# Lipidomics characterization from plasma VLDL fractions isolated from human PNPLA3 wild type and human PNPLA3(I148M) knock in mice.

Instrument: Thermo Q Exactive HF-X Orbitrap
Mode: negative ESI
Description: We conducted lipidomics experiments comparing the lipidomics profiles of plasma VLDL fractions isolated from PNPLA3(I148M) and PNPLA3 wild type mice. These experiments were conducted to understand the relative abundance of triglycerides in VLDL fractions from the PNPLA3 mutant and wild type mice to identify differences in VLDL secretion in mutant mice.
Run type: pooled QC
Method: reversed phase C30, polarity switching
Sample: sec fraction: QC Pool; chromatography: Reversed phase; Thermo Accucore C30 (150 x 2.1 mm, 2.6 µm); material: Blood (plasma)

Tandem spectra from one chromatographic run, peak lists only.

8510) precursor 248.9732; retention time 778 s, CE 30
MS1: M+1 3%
>50%	248.973
<15%	112.984 / 154.973

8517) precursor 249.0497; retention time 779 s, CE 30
>50%	112.984 / 154.973 / 249.048

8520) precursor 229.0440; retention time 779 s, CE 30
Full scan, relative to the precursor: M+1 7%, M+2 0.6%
>50%	112.984
15-50%	68.994 / 196.915
<15%	182.988

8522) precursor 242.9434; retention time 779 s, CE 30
>50%	187.119 / 215.115
15-50%	112.984 / 146.960 / 174.956
<15%	68.994 / 87.055 / 115.050 / 148.956 / 159.124

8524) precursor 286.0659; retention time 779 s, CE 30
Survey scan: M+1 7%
>50%	112.984
15-50%	68.994
<15%	60.003 / 106.985 / 119.855 / 153.068 / 183.913 / 217.979

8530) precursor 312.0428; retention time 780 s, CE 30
>50%	112.984
15-50%	68.994
<15%	65.931 / 82.054 / 113.007 / 195.909

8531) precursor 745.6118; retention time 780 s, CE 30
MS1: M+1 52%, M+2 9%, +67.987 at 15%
>50%	151.168 / 202.798 / 292.305 / 356.367 / 402.653

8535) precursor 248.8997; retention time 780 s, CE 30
>50%	112.984 / 154.973

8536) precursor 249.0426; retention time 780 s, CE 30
>50%	112.984 / 154.973 / 249.046

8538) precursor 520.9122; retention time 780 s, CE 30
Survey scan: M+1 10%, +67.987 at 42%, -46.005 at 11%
>50%	112.984 / 221.119
15-50%	154.973 / 221.105 / 221.132 / 250.818 / 495.241
<15%	82.878 / 281.331 / 281.850

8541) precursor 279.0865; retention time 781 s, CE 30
>50%	128.009 / 215.115 / 243.110
15-50%	51.936 / 118.992

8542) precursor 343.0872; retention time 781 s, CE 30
>50%	112.984
15-50%	68.994
<15%	63.887 / 91.018 / 116.961 / 156.055 / 173.193

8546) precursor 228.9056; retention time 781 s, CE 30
>50%	112.984
15-50%	68.994 / 196.915
<15%	102.928 / 115.050 / 182.988 / 228.906

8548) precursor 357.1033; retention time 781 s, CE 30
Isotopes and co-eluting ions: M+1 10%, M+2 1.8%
>50%	112.984
15-50%	68.994

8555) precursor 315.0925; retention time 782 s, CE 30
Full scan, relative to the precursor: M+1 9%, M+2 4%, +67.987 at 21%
>50%	112.984
15-50%	68.995
<15%	91.087 / 113.034 / 154.973 / 201.099 / 224.748 / 305.802 / 306.003

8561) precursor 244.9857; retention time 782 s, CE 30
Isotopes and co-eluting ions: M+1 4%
>50%	180.989
<15%	112.985 / 118.923

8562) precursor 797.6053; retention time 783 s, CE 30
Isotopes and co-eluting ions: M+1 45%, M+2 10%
>50%	112.984 / 241.217 / 288.292
15-50%	68.994 / 224.993
<15%	169.819 / 202.011 / 225.004 / 325.724 / 470.979

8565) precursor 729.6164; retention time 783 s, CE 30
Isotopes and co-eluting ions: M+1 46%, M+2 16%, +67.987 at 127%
>50%	221.777
15-50%	65.977 / 66.013 / 68.061 / 80.084 / 101.015 / 114.029 / 125.969 / 131.823 / 164.828

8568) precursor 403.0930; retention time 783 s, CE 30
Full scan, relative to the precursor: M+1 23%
>50%	100.932 / 115.920 / 158.975
<15%	51.933 / 58.015 / 65.917 / 112.985 / 232.157 / 335.063

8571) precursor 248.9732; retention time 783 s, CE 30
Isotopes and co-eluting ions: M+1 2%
>50%	248.973
<15%	154.973

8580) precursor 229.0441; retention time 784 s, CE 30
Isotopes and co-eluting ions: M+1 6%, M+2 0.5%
>50%	112.984
15-50%	68.994 / 196.915
<15%	102.928 / 182.988

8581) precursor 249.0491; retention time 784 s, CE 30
>50%	112.984 / 154.973 / 249.045

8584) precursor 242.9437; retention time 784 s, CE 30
>50%	174.955 / 187.120 / 215.115
15-50%	112.984 / 146.960
<15%	68.994 / 87.055 / 115.050 / 148.956 / 159.124

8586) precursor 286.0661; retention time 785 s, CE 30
>50%	112.984
15-50%	68.994
<15%	65.991 / 106.985 / 115.857 / 131.972 / 183.913 / 217.979 / 242.260 / 245.970

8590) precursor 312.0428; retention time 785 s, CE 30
>50%	112.984
15-50%	68.994
<15%	87.036 / 122.130 / 171.062 / 217.857 / 222.205 / 222.217 / 248.045 / 279.135

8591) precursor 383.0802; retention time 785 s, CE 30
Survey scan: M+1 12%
>50%	112.985
15-50%	222.204
<15%	59.088 / 63.936 / 68.995 / 163.059 / 225.757 / 270.178 / 353.406 / 373.795

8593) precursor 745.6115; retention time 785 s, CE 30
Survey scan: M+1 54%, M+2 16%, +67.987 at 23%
>50%	223.660
15-50%	55.650 / 55.821 / 65.853 / 68.687 / 71.640 / 72.446 / 76.745 / 91.159 / 613.235

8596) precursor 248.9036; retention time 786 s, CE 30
>50%	112.985 / 154.973 / 248.901

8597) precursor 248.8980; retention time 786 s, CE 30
>50%	112.985 / 154.973 / 248.901

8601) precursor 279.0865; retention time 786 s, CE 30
>50%	128.009 / 215.115 / 243.110
15-50%	112.984 / 118.992 / 216.142
<15%	118.923

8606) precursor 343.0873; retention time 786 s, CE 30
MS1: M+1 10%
>50%	112.985
15-50%	68.995
<15%	60.932 / 99.029 / 108.065 / 119.873 / 155.151 / 177.056 / 294.684

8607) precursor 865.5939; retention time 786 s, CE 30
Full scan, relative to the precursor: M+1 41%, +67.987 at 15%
>50%	112.984
<15%	68.994 / 77.893 / 101.963 / 184.012 / 212.955 / 283.709 / 400.067 / 440.073 / 612.626

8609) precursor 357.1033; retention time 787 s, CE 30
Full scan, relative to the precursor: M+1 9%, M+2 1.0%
>50%	112.984
15-50%	68.994

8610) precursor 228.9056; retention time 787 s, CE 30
>50%	112.984
15-50%	68.994
<15%	113.035 / 115.050 / 182.988 / 196.916 / 228.906

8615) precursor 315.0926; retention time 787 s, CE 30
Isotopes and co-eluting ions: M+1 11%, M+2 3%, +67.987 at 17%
>50%	112.984
15-50%	68.994
<15%	201.098 / 223.076

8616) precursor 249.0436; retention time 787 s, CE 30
>50%	112.984 / 154.973 / 249.045

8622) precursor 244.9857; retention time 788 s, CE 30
>50%	180.989
<15%	102.116 / 112.984 / 118.923 / 222.875

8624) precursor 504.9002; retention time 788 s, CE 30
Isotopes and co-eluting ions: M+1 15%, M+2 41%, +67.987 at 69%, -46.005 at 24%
>50%	51.911 / 100.007 / 102.121 / 112.985 / 161.061 / 235.211 / 314.916 / 368.775 / 466.561
15-50%	326.341

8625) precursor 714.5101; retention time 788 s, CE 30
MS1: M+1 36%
>50%	279.233
15-50%	255.233
<15%	69.062 / 127.863 / 168.859 / 372.286 / 394.184 / 490.444 / 602.253

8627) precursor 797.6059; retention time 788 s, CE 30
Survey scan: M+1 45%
>50%	288.293
15-50%	241.217
<15%	78.958 / 112.984 / 168.043 / 221.780 / 224.069 / 287.287 / 466.294

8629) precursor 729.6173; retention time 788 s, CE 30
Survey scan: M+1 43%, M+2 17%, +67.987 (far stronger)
>50%	52.946 / 65.983 / 91.088 / 129.920 / 183.914 / 364.982 / 396.984 / 421.847

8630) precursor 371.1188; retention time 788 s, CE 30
>50%	112.984
15-50%	68.994 / 221.136
<15%	191.937 / 223.028 / 342.773

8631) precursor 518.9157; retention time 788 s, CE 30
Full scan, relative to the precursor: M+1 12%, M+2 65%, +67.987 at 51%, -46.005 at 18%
>50%	221.135
15-50%	63.940 / 63.958 / 63.984 / 85.894 / 132.852 / 221.119

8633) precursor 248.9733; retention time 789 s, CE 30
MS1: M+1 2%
>50%	248.973
<15%	112.985 / 154.973

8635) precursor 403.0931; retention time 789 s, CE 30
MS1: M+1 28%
>50%	100.933 / 115.920 / 158.975
15-50%	112.984 / 223.773
<15%	52.986 / 60.906 / 65.979 / 108.886 / 138.928

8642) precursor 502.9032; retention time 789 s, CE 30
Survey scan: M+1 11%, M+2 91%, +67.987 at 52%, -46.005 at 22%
>50%	224.060
15-50%	51.074 / 73.104 / 78.899 / 90.034 / 112.984 / 161.895 / 176.939 / 361.666 / 404.674

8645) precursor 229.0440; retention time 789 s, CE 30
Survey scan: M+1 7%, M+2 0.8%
>50%	112.985
15-50%	68.995
<15%	87.055 / 113.034 / 115.050 / 182.988 / 196.915

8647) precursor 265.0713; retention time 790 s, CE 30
>50%	112.984 / 223.971
15-50%	63.940 / 66.964 / 121.994 / 132.879 / 170.947

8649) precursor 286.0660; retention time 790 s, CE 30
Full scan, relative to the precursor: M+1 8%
>50%	112.984
15-50%	68.995
<15%	65.893 / 65.939 / 65.959 / 102.043 / 151.058 / 156.008 / 183.913

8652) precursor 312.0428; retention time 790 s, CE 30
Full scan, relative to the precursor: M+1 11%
>50%	112.984
15-50%	221.147
<15%	68.994 / 104.960 / 156.979 / 231.178

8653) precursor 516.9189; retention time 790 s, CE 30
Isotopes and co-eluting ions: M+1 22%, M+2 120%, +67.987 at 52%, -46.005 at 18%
>50%	221.137
15-50%	112.106 / 125.087 / 221.152 / 271.058 / 309.195

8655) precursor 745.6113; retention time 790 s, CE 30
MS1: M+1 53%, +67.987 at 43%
>50%	222.216
15-50%	65.963 / 66.038 / 92.880 / 126.121 / 136.898 / 320.072 / 438.990 / 560.762 / 735.270

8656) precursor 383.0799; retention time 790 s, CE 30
>50%	112.984
<15%	68.995 / 80.913 / 112.924 / 143.102 / 222.196 / 222.210 / 222.745 / 246.067 / 299.144

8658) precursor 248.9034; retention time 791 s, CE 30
>50%	154.973 / 248.902

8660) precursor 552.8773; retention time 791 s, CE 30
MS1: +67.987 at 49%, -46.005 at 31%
>50%	112.984
15-50%	56.084 / 68.994 / 69.057 / 116.074 / 155.090 / 245.227 / 380.100 / 501.857

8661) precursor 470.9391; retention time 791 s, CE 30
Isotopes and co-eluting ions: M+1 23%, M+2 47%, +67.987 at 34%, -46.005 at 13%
>50%	112.984 / 221.032 / 221.045
15-50%	65.993 / 66.024 / 68.994 / 74.894 / 93.016 / 117.968 / 344.756

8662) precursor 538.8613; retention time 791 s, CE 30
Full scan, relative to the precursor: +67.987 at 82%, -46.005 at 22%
>50%	112.984 / 221.021 / 221.036
15-50%	57.004 / 58.016 / 89.029 / 201.954 / 263.847 / 460.408

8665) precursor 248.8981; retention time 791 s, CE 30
>50%	112.984 / 154.973

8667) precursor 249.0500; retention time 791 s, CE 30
>50%	154.973

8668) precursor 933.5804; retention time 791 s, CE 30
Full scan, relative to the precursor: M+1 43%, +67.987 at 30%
>50%	112.985
<15%	88.041 / 147.157 / 159.195 / 211.038 / 320.305 / 480.353 / 508.595 / 891.973 / 894.396

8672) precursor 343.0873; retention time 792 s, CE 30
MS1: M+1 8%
>50%	112.985
15-50%	68.995
<15%	73.949 / 146.907 / 164.064 / 215.250

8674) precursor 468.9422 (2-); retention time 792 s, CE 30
>50%	112.985 / 221.449
15-50%	66.491 / 77.948 / 133.731 / 210.265 / 221.434 / 261.823 / 605.680 / 609.826

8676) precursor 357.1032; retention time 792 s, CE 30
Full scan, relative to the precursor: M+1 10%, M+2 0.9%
>50%	112.984
15-50%	68.994

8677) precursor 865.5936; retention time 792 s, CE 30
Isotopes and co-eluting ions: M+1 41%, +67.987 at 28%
>50%	112.985
<15%	68.994 / 119.951 / 178.165 / 292.015 / 296.332 / 310.841 / 501.756 / 521.897 / 848.260

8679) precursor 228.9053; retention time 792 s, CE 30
>50%	112.984
15-50%	68.994
<15%	87.055 / 113.034 / 115.050 / 182.988 / 196.916 / 228.906

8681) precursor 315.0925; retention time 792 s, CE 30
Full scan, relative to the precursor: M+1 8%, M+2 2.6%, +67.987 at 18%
>50%	112.984
15-50%	68.994
<15%	91.021 / 225.232

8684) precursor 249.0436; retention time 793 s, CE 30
>50%	112.984 / 154.973

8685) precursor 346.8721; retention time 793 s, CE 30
>50%	128.009 / 248.973
15-50%	58.898 / 74.918 / 79.055 / 112.984 / 166.097 / 260.966 / 323.667 / 341.038

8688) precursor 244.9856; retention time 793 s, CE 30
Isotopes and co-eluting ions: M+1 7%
>50%	180.989
<15%	112.984 / 118.923 / 244.986

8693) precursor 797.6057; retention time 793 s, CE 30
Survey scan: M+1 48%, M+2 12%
>50%	288.293
15-50%	241.217
<15%	78.958 / 112.984 / 168.042 / 224.069 / 287.287 / 466.294

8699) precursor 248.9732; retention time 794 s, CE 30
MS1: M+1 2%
>50%	248.973
<15%	154.973

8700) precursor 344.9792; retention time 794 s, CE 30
>50%	280.983
15-50%	112.985
<15%	66.096 / 68.880 / 68.995 / 115.920 / 229.812 / 273.087

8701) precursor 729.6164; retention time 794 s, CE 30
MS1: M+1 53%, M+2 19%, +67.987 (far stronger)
>50%	52.082 / 58.892 / 63.965 / 225.123 / 233.770 / 241.109 / 279.879 / 556.656 / 717.382

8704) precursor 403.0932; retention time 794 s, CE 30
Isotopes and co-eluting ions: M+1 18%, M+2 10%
>50%	100.932 / 115.920 / 158.975
15-50%	221.985 / 221.999
<15%	94.914 / 112.984 / 240.302 / 251.036 / 397.388

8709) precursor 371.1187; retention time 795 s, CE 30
>50%	112.985
15-50%	68.995 / 221.227
<15%	107.030 / 118.125 / 195.789 / 246.122 / 250.092

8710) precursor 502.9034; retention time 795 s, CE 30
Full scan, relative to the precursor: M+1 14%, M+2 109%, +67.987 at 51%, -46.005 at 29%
>50%	221.220
15-50%	112.984 / 123.919
<15%	210.198 / 243.176

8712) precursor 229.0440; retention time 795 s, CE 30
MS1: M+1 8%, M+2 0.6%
>50%	112.984
15-50%	68.995
<15%	87.055 / 113.034 / 115.050 / 182.988 / 196.915

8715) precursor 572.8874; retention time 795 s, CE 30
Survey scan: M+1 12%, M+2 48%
>50%	112.984
15-50%	68.995 / 97.084 / 115.116 / 133.855 / 218.958 / 225.767 / 316.107 / 345.728 / 555.410

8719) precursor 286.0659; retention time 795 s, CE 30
>50%	112.984
15-50%	68.994
<15%	72.024 / 81.059 / 161.906 / 181.897 / 183.913 / 223.126 / 223.139 / 251.031

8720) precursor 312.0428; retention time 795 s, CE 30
>50%	112.984
15-50%	68.995
<15%	86.971 / 157.857 / 223.116 / 223.130 / 260.196 / 285.916

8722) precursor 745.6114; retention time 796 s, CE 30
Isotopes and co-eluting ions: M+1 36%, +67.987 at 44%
>50%	222.207
15-50%	57.970 / 77.886 / 136.861 / 222.221 / 289.208 / 322.991 / 445.970 / 495.064 / 716.307

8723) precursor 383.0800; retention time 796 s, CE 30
>50%	112.984
<15%	62.944 / 68.994 / 128.993 / 147.099 / 160.205 / 252.878 / 275.111 / 280.734 / 308.216

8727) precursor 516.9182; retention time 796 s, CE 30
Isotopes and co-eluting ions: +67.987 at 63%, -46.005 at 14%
>50%	221.136 / 221.152
15-50%	57.083 / 83.024 / 91.977 / 114.938 / 166.111 / 268.060 / 317.274 / 324.993

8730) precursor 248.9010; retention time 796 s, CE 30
>50%	112.984 / 154.973

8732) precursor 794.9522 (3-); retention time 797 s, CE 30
>50%	301.525 / 305.249 / 730.953
15-50%	204.147 / 281.249 / 307.264 / 412.787 / 884.754 / 1291.839 / 1809.892

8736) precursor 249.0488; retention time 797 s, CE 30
>50%	112.984 / 154.973 / 249.046

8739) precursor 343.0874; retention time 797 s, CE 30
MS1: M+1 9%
>50%	112.984
15-50%	68.994
<15%	86.049 / 99.077 / 127.995 / 140.174 / 177.115 / 273.941

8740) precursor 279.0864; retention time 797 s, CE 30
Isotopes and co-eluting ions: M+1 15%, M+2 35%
>50%	128.009 / 215.115 / 243.110
15-50%	54.067 / 69.963 / 112.985 / 114.865 / 118.992 / 141.988 / 179.858

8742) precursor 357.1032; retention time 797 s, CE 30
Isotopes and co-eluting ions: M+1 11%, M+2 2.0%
>50%	112.984
15-50%	68.994

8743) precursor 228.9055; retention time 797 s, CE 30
>50%	112.985
15-50%	68.995
<15%	113.034 / 115.050 / 182.988 / 196.915 / 228.906

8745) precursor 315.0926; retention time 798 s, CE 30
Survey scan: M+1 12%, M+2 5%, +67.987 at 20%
>50%	112.984
15-50%	68.994

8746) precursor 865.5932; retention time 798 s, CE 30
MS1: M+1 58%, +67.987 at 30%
>50%	112.985
<15%	61.062 / 64.007 / 68.994 / 77.894 / 110.855 / 237.117 / 242.002 / 626.561 / 687.659

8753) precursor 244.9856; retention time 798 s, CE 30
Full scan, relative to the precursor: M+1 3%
>50%	180.989
<15%	112.984 / 118.923

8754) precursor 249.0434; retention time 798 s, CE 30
>50%	112.984 / 154.973

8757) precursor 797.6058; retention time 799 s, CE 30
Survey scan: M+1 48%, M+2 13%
>50%	288.293
15-50%	241.217
<15%	78.958 / 112.985 / 168.042 / 222.872 / 224.069 / 287.287 / 466.295

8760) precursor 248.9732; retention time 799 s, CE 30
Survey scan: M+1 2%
>50%	248.973
<15%	112.984 / 154.973 / 221.781

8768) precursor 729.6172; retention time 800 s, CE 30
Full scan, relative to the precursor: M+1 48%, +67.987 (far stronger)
>50%	104.144 / 109.131 / 138.036 / 143.876 / 158.055 / 172.912 / 368.445 / 379.953 / 705.264

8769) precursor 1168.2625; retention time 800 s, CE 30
>50%	112.984
<15%	130.891 / 227.234 / 249.853 / 355.061 / 491.875 / 603.544 / 734.154 / 939.297 / 1085.719

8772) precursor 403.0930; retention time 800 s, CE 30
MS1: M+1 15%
>50%	100.932 / 115.920 / 158.975
<15%	72.048 / 94.039 / 112.984 / 120.866 / 224.886 / 273.218 / 305.310

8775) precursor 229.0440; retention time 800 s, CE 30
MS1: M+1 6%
>50%	112.985
15-50%	68.994
<15%	113.034 / 115.050 / 182.988 / 196.916
